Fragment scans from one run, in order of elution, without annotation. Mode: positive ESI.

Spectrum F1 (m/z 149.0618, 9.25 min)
105.0365 [145]
123.9636 [208]
126.1220 [69]
133.9645 [189]
149.0610 [999]

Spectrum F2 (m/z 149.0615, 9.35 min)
91.0597 [303]
105.0380 [215]
107.9675 [257]
116.9754 [493]
121.0376 [152]
121.1316 [164]
126.9607 [164]
149.0612 [999]

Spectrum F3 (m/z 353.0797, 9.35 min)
111.9297 [158]
115.1109 [196]
163.1009 [201]
190.9013 [215]
190.9700 [182]
233.0795 [177]
257.9425 [220]
278.1960 [215]
292.1767 [330]
304.3393 [201]
334.2064 [172]
334.3300 [210]
351.2165 [999]
353.0805 [497]

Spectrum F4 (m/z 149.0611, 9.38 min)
105.0371 [315]
121.0548 [166]
139.9826 [97]
149.0607 [999]

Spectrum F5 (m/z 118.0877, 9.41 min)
76.0391 [172]
100.0363 [102]
100.1167 [158]
118.0893 [999]

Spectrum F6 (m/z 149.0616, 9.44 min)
105.0359 [805]
105.0503 [268]
116.9718 [245]
120.0642 [236]
122.1006 [176]
123.9682 [231]
130.9539 [213]
149.0617 [999]

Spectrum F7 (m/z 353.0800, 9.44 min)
105.0340 [122]
126.0240 [129]
183.0999 [187]
195.1212 [184]
211.0876 [92]
240.2814 [166]
251.0108 [153]
261.0391 [112]
270.1486 [184]
311.0202 [153]
334.0540 [184]
342.6760 [235]
351.1198 [228]
351.2156 [999]

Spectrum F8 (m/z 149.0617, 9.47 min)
91.0577 [86]
105.0359 [183]
108.8906 [10]
116.9759 [79]
117.9627 [82]
133.9600 [105]
134.0704 [71]
134.9650 [67]
149.0617 [999]

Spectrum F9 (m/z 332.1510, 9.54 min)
100.0284 [29]
105.0334 [125]
113.1360 [22]
149.0619 [999]
150.0653 [157]
150.0914 [24]
151.0695 [23]
166.0464 [25]
239.2012 [25]
245.8943 [21]
313.2082 [27]
330.1490 [21]
330.2068 [30]

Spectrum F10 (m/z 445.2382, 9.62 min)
107.0626 [159]
123.0116 [135]
132.1026 [416]
186.0817 [135]
193.1408 [135]
195.0267 [178]
278.1794 [150]
315.0970 [290]
361.1405 [157]
389.1706 [187]
399.2506 [192]
443.0072 [161]
443.3355 [538]
445.2397 [999]

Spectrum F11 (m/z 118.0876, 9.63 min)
88.2084 [169]
95.6924 [101]
118.0866 [999]

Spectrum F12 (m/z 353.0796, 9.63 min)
129.0950 [211]
151.1010 [203]
174.1578 [176]
181.0908 [215]
282.2821 [219]
295.1058 [242]
319.1919 [207]
333.2002 [187]
334.2024 [168]
334.3187 [172]
351.1204 [277]
351.2152 [999]
351.2919 [195]
353.0815 [363]

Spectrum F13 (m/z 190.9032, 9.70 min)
136.0989 [905]
178.9012 [718]
187.1134 [999]

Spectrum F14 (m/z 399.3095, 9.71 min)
98.9852 [128]
116.0704 [63]
239.1178 [87]
277.2251 [82]
289.2413 [72]
329.0332 [118]
336.1532 [87]
337.1079 [108]
338.1132 [82]
339.0239 [62]
343.1357 [101]
397.2575 [77]
397.3227 [72]
399.3094 [999]

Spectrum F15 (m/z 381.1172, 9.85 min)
87.0511 [930]
97.0645 [916]
116.0534 [735]
123.0448 [777]
153.0550 [777]
195.1307 [735]
211.0386 [708]
212.0795 [999]
307.1898 [735]
333.1645 [722]
335.3014 [944]
362.1841 [777]
363.2989 [819]
379.1543 [805]

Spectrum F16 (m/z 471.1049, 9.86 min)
95.0888 [278]
100.0443 [234]
116.0567 [355]
132.1043 [252]
172.1149 [519]
274.2383 [245]
295.7008 [263]
309.0427 [223]
311.2201 [260]
373.2421 [223]
389.0715 [267]
427.3236 [227]
469.3798 [999]
471.1118 [834]

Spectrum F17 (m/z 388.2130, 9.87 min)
107.9684 [835]
158.9767 [534]
167.0367 [616]
184.8989 [753]
190.9153 [630]
195.1270 [835]
219.9796 [657]
284.1562 [616]
288.1813 [753]
329.1638 [698]
368.2550 [671]
373.2193 [643]
386.1795 [575]
386.2571 [999]

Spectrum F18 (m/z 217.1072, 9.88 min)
90.9782 [214]
97.0665 [200]
148.9320 [194]
174.9566 [66]
175.1250 [169]
198.1486 [169]
200.0784 [93]
217.1043 [999]

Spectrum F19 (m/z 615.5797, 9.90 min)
135.0134 [93]
157.1261 [72]
158.9664 [82]
185.1391 [77]
206.1462 [96]
261.1697 [81]
303.1196 [75]
303.1542 [93]
337.1061 [244]
417.8062 [78]
468.7359 [78]
612.7575 [97]
613.9686 [96]
615.5807 [999]

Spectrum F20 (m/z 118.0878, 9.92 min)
76.2801 [220]
118.0888 [999]

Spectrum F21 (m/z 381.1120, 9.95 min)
90.9761 [286]
106.9520 [223]
175.9458 [223]
190.9203 [227]
211.1565 [254]
214.1539 [245]
217.1021 [213]
226.9561 [209]
228.9550 [223]
250.8245 [227]
254.0777 [218]
268.1196 [218]
278.1425 [209]
381.1108 [999]

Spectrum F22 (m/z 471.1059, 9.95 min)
85.1016 [170]
116.0531 [391]
122.9277 [191]
130.1601 [999]
131.1586 [164]
172.1210 [185]
175.1324 [191]
261.1093 [161]
286.0349 [268]
292.1355 [155]
338.1136 [173]
428.4288 [185]
469.3900 [170]
471.1083 [465]

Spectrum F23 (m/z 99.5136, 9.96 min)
74.9336 [105]
78.9966 [191]
79.9980 [98]
86.9452 [126]
87.0066 [208]
88.0046 [732]
89.0007 [222]
94.9451 [105]
97.0113 [999]
97.9629 [98]
98.0091 [400]

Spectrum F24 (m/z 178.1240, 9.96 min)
91.0519 [107]
97.9908 [88]
116.9736 [108]
119.0503 [147]
125.9834 [110]
133.9781 [100]
143.9637 [108]
143.9974 [105]
153.9376 [127]
159.9777 [86]
160.9674 [91]
161.9721 [132]
165.9895 [95]
178.1237 [999]

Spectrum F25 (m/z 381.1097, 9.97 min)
232.9423 [583]
235.8793 [999]
244.8690 [592]
262.9270 [555]
270.9325 [703]
284.8860 [573]
292.8655 [573]
295.9119 [555]
299.8677 [546]
311.1314 [527]
338.1188 [620]
352.8915 [592]
361.0678 [564]
379.2414 [629]

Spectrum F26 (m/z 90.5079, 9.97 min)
77.9576 [113]
77.9977 [81]
78.9983 [105]
79.0190 [275]
82.9984 [125]
83.9410 [107]
83.9956 [95]
87.0052 [999]
88.0051 [549]
88.0229 [656]
89.0062 [299]

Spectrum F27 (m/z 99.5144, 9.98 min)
77.9996 [150]
79.0013 [110]
79.0187 [77]
79.9976 [57]
82.9967 [57]
87.0048 [999]
88.0061 [530]
89.0026 [370]
90.0102 [86]
93.0019 [48]
94.0004 [34]
96.0111 [334]
97.0110 [667]
98.0084 [267]

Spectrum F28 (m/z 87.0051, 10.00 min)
77.0041 [185]
83.0003 [122]
87.0044 [999]

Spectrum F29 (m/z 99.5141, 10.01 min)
78.0011 [75]
80.9452 [27]
82.9974 [57]
86.0949 [26]
87.0057 [999]
88.0068 [140]
89.0021 [35]
90.0095 [50]
90.0440 [31]
90.9511 [64]
95.9728 [27]
96.0107 [367]
97.0108 [202]
98.0090 [50]

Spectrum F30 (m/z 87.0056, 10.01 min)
77.0043 [149]
77.9983 [365]
79.0022 [201]
81.9372 [185]
82.9987 [355]
87.0054 [999]

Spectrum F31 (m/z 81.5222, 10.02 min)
79.0199 [999]
79.1029 [28]

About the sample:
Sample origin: Homo sapiens
Mass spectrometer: maXis
Preparation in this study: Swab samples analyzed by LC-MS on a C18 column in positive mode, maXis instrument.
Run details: method: C18 column, positive mode, maXis; material: skin swab, head
Dataset: Surferbiome London
